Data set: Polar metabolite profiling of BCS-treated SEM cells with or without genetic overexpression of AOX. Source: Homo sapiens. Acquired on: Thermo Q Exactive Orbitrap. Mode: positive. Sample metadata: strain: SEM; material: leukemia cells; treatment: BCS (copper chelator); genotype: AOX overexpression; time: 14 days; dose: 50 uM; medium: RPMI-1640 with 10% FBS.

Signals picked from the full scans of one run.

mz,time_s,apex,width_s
195.076,433,1.1e5,12
273.071,433,1.1e5,7
202.071,433,1.1e5,15
558.930,433,1.0e5,6
173.092,433,9.8e4,7
322.075,433,9.8e4,19
385.086,433,9.8e4,6
335.014,433,9.5e4,10
174.076,433,8.6e4,13
288.070,433,8.6e4,7
183.076,433,8.1e4,18
199.071,433,6.7e4,6
277.136,433,5.9e4,9
334.159,433,5.9e4,6
304.149,433,5.8e4,7
481.050,433,5.7e4,6
153.065,433,5.7e4,12
76.088,433,5.4e4,9
98.984,433,5.2e4,10
124.087,435,4.5e5,15
155.010,435,3.4e5,9
304.065,435,1.8e5,12
127.050,435,1.1e5,9
176.992,435,7.9e4,6
114.055,435,6.6e4,9
152.128,435,5.7e4,118
288.202,435,5.1e4,16
187.096,435,4.2e4,45
110.060,435,4.1e4,41
202.107,435,3.9e4,18
220.117,435,3.9e4,9
636.036,436,2.4e5,6
270.073,436,2.2e5,9
293.097,436,1.5e5,15
442.097,436,1.1e5,9
160.096,436,1.0e5,60
393.148,436,7.9e4,10
195.061,436,7.2e4,9
280.161,436,5.7e4,177
106.086,436,4.0e4,7
294.053,438,3.2e5,191
116.078,438,2.5e5,15
170.096,438,2.0e5,223
237.169,438,1.2e5,25
178.159,438,9.6e4,16
447.344,438,9.4e4,68
229.081,438,8.4e4,19
250.999,438,8.3e4,34
193.158,438,7.0e4,75
96.044,438,6.0e4,123
212.090,438,5.8e4,12
343.257,438,5.8e4,15
170.027,438,5.6e4,7
438.376,438,5.3e4,13
230.138,438,4.4e4,32
116.036,439,4.4e5,16
174.997,439,2.2e5,7
122.089,439,1.8e5,19
121.087,439,1.7e5,12
366.048,439,1.6e5,15
150.127,439,1.5e5,85
481.112,439,1.4e5,13
392.164,439,1.3e5,9
202.180,439,1.3e5,113
354.200,439,1.2e5,16
371.313,439,1.0e5,44
290.268,439,9.6e4,33
176.128,439,9.3e4,21
333.171,439,8.5e4,6
261.241,439,8.2e4,12
212.164,439,8.1e4,31
147.091,439,7.6e4,38
396.965,439,6.8e4,10
291.081,439,6.5e4,10
167.033,439,6.2e4,13
304.247,439,6.2e4,74
71.073,439,5.7e4,9
208.169,439,5.5e4,51
120.044,439,4.9e4,13
537.165,439,4.7e4,66
83.060,441,2.6e5,143
157.097,441,2.4e5,12
165.087,441,2.1e5,10
136.112,441,1.6e5,113
244.093,441,1.4e5,15
219.018,441,1.3e5,13
221.112,441,1.3e5,36
120.056,441,1.2e5,62
331.000,441,1.1e5,108
231.133,441,1.1e5,10
138.091,441,8.0e4,25
159.112,441,8.0e4,42
155.045,441,8.0e4,12
81.044,441,7.4e4,42
297.133,441,6.7e4,13
293.195,441,6.7e4,48
400.252,441,6.4e4,29
74.072,441,6.0e4,10
248.169,441,5.7e4,27
177.054,441,5.3e4,31
109.101,441,5.0e4,13
252.996,441,4.9e4,10
185.117,441,4.6e4,35
251.046,442,2.4e5,969
176.091,442,1.6e5,15
310.174,442,7.8e4,12
308.068,442,7.7e4,24
279.092,442,7.6e4,19
452.320,442,7.3e4,66
236.997,442,7.1e4,30
283.131,442,5.9e4,12
152.070,442,5.5e4,33
156.138,442,5.4e4,54
611.178,442,5.2e4,50
270.102,442,4.8e4,10
421.320,442,4.6e4,13
424.087,442,4.5e4,10
384.151,444,5.8e5,13
327.156,444,3.2e5,12
146.117,444,2.0e5,12
158.092,444,1.8e5,15
321.127,444,1.7e5,15
501.388,444,1.4e5,16
778.507,444,1.3e5,18
176.139,444,1.3e5,13
174.204,444,1.2e5,81
190.049,444,1.2e5,25
779.511,444,1.2e5,13
213.123,444,1.1e5,89
359.252,444,1.1e5,12
228.086,444,1.1e5,12
157.170,444,1.1e5,57
506.345,444,9.6e4,13
210.100,444,8.8e4,9
222.112,444,8.2e4,94
194.102,444,6.8e4,12
228.231,444,6.2e4,82
175.071,444,6.0e4,28
221.016,444,5.9e4,12
368.262,444,5.7e4,13
165.113,444,5.3e4,39
344.226,444,4.7e4,50
152.047,445,4.6e5,192
172.152,445,1.4e5,221
213.159,445,1.2e5,97
152.016,445,1.1e5,44
200.128,445,7.5e4,98
722.503,445,7.4e4,126
142.122,445,6.5e4,92
393.288,445,6.4e4,154
246.096,445,4.7e4,10
87.104,445,4.5e4,41
241.154,447,5.1e5,18
130.122,447,1.4e5,30
261.060,447,6.6e4,44
440.941,447,6.1e4,13
218.110,447,5.9e4,48
177.148,447,3.9e4,23
246.060,448,1.2e5,13
367.047,448,6.9e4,24
456.160,448,6.3e4,10
143.081,448,5.9e4,26
415.007,448,5.5e4,17
181.122,448,5.4e4,66
207.123,448,4.5e4,47
249.107,450,2.5e5,6
115.039,450,1.3e5,23
308.132,450,1.2e5,26
323.107,450,7.7e4,15
197.044,450,6.0e4,18
97.991,450,6.0e4,36
174.112,450,3.9e4,36
285.057,451,3.8e5,18
440.102,451,1.1e5,23
150.076,451,9.7e4,17
131.162,451,8.4e4,88
319.062,451,8.3e4,23
240.152,451,4.2e4,11
187.071,451,4.1e4,9
444.147,453,5.4e5,9
189.123,453,3.2e5,14
252.107,453,2.1e5,60
124.087,453,2.0e5,138
230.065,453,1.8e5,14
301.030,453,8.3e4,21
139.111,453,4.9e4,48
327.076,453,4.5e4,41
119.049,454,5.0e5,11
147.044,454,4.8e5,12
399.144,454,3.9e5,14
192.117,454,2.1e5,11
129.091,454,1.4e5,12
118.065,454,1.2e5,11
155.070,454,1.0e5,14
192.115,454,9.6e4,11
129.065,454,9.3e4,34
191.111,454,8.6e4,15
91.054,454,8.4e4,18
192.121,454,7.4e4,14
453.171,454,6.3e4,8
114.072,454,6.1e4,11
151.111,454,5.9e4,50
410.008,454,5.6e4,9
192.178,454,5.4e4,11
190.101,454,5.0e4,6
184.071,454,4.8e4,9
366.137,454,4.4e4,14
142.050,454,3.9e4,36
173.081,456,5.1e5,14
144.096,456,3.3e5,12
389.117,456,2.2e5,12
194.112,456,1.6e5,12
217.081,456,1.5e5,20
123.040,456,1.2e5,44
182.072,456,1.0e5,11
262.091,456,9.1e4,20
98.077,456,6.8e4,11
430.238,456,5.9e4,8
208.103,456,5.7e4,12
216.195,456,5.2e4,14
227.054,456,4.7e4,17
121.065,456,4.5e4,8
79.021,456,4.5e4,36
270.085,456,4.3e4,8
169.122,456,4.1e4,12
428.091,456,3.9e4,9
212.103,457,1.4e5,15
192.096,457,8.5e4,12
233.134,457,8.3e4,12
137.059,457,5.6e4,12
575.126,457,4.9e4,8
684.193,457,3.9e4,21
122.081,459,4.0e5,11
201.050,459,3.6e5,14
786.156,459,2.1e5,11
189.087,459,1.8e5,14
177.159,459,1.5e5,50
146.081,459,9.4e4,29
171.076,459,8.6e4,18
164.067,459,8.1e4,47
139.018,459,4.9e4,30
808.138,459,4.6e4,6
319.075,459,4.4e4,15
257.026,460,8.9e4,18
223.032,460,7.7e4,14
169.086,460,4.6e4,32
237.195,460,4.6e4,53
188.091,462,6.9e4,21
229.154,463,1.3e5,15
382.132,463,8.2e4,29
99.055,463,3.8e4,14
329.046,465,4.7e4,23
170.128,466,3.3e5,26
430.089,466,1.7e5,20
152.056,468,2.4e5,21
327.102,468,1.4e5,45
224.058,468,9.7e4,14
247.057,468,5.8e4,9
126.055,468,3.9e4,32
359.011,469,7.1e4,33
162.105,469,7.1e4,8
161.092,469,5.3e4,15
280.102,469,4.5e4,12
156.029,471,6.1e5,12
89.034,471,4.1e5,21
277.101,471,2.0e5,12
230.113,471,1.0e5,18
431.381,471,5.4e4,41
358.195,471,4.3e4,11
343.232,471,4.1e4,11
274.103,472,6.2e5,12
201.087,472,5.2e4,32
279.092,472,4.7e4,35
200.016,472,4.5e4,32
261.120,472,4.5e4,21
315.122,472,4.3e4,21
134.081,474,1.2e5,27
255.008,474,6.3e4,47
597.969,474,5.0e4,9
336.022,475,3.0e5,36
276.089,475,4.9e4,20
185.117,475,4.0e4,29
230.174,475,3.9e4,20
277.088,477,3.3e5,12
160.133,477,2.9e5,17
195.037,477,1.1e5,12
304.050,477,7.7e4,51
292.113,477,5.8e4,14
229.042,477,5.0e4,27
297.092,477,4.8e4,14
296.071,477,4.7e4,18
116.107,477,4.7e4,35
229.081,477,4.3e4,17
293.062,477,4.3e4,8
329.060,479,3.3e5,11
351.041,479,3.1e5,9
192.086,479,1.9e5,11
144.102,479,1.6e5,14
202.082,479,9.1e4,9
168.076,479,8.6e4,14
367.015,479,5.9e4,8
173.092,482,5.6e5,14
246.071,482,5.1e4,8
249.107,483,5.4e5,11
205.191,483,2.9e5,107
275.073,483,7.4e4,38
115.123,483,6.0e4,44
156.102,485,1.5e5,20
219.097,485,1.2e5,20
209.003,485,9.6e4,11
143.154,485,4.6e4,36
147.022,486,1.1e5,18
217.070,486,4.5e4,11
101.071,486,4.1e4,29
185.055,488,3.7e5,9
154.044,488,1.7e5,119
359.037,488,1.4e5,11
167.045,488,1.3e5,11
137.034,488,9.5e4,8
403.096,488,8.9e4,29
74.023,488,8.1e4,11
203.062,488,4.7e4,6
149.026,489,4.6e5,11
151.029,489,2.6e5,29
148.096,489,2.4e5,18
178.122,489,1.6e5,24
244.128,489,1.5e5,15
130.086,489,1.2e5,23
174.062,489,6.6e4,9
112.075,489,6.1e4,26
213.015,489,5.7e4,8
159.157,489,4.0e4,11
367.091,491,1.2e5,77
331.043,491,1.1e5,9
260.075,491,9.1e4,27
312.113,491,5.3e4,56
306.128,492,6.0e5,12
106.086,492,4.8e5,15
247.128,492,3.4e5,10
214.071,492,2.5e5,13
326.087,492,1.0e5,7
362.084,492,9.2e4,9
224.112,492,7.9e4,8
284.196,492,7.6e4,62
103.039,492,5.0e4,41
298.092,494,2.0e5,9
303.048,494,1.7e5,7
247.078,494,1.1e5,12
248.076,494,1.1e5,33
168.068,494,9.2e4,81
279.117,494,8.1e4,10
760.575,494,7.1e4,83
276.195,494,5.2e4,59
215.055,495,4.7e5,15
186.076,495,4.7e5,9
203.102,495,3.2e5,15
258.044,495,3.2e5,7
349.085,495,2.9e5,12
270.147,495,2.8e5,16
332.059,495,2.8e5,12
413.060,495,2.2e5,12
140.070,495,2.2e5,9
194.117,495,2.0e5,213
569.059,495,1.9e5,7
178.071,495,1.8e5,12
161.164,495,1.7e5,72
167.033,495,1.7e5,18
250.050,495,1.5e5,32
390.112,495,1.4e5,15
129.138,495,1.3e5,48
192.057,495,1.3e5,18
207.060,495,1.1e5,16
150.076,495,1.0e5,12
354.082,495,1.0e5,12
129.066,495,1.0e5,15
305.109,495,9.9e4,10
641.005,495,9.9e4,6
350.119,495,9.3e4,10
469.274,495,9.2e4,23
358.053,495,9.2e4,7
185.044,495,8.7e4,15
336.071,495,8.5e4,10
354.041,495,8.4e4,7
127.050,495,8.3e4,15
283.077,495,8.1e4,6
153.090,495,7.1e4,87
134.019,495,6.3e4,20
159.076,495,6.1e4,36
211.096,495,5.6e4,39
285.012,497,6.4e5,9
285.046,497,5.8e5,12
263.075,497,5.7e5,12
344.089,497,5.7e5,10
144.029,497,5.2e5,9
237.107,497,5.0e5,13
233.076,497,4.4e5,41
501.052,497,4.1e5,9
98.984,497,3.8e5,10
146.165,497,3.8e5,50
287.042,497,3.8e5,12
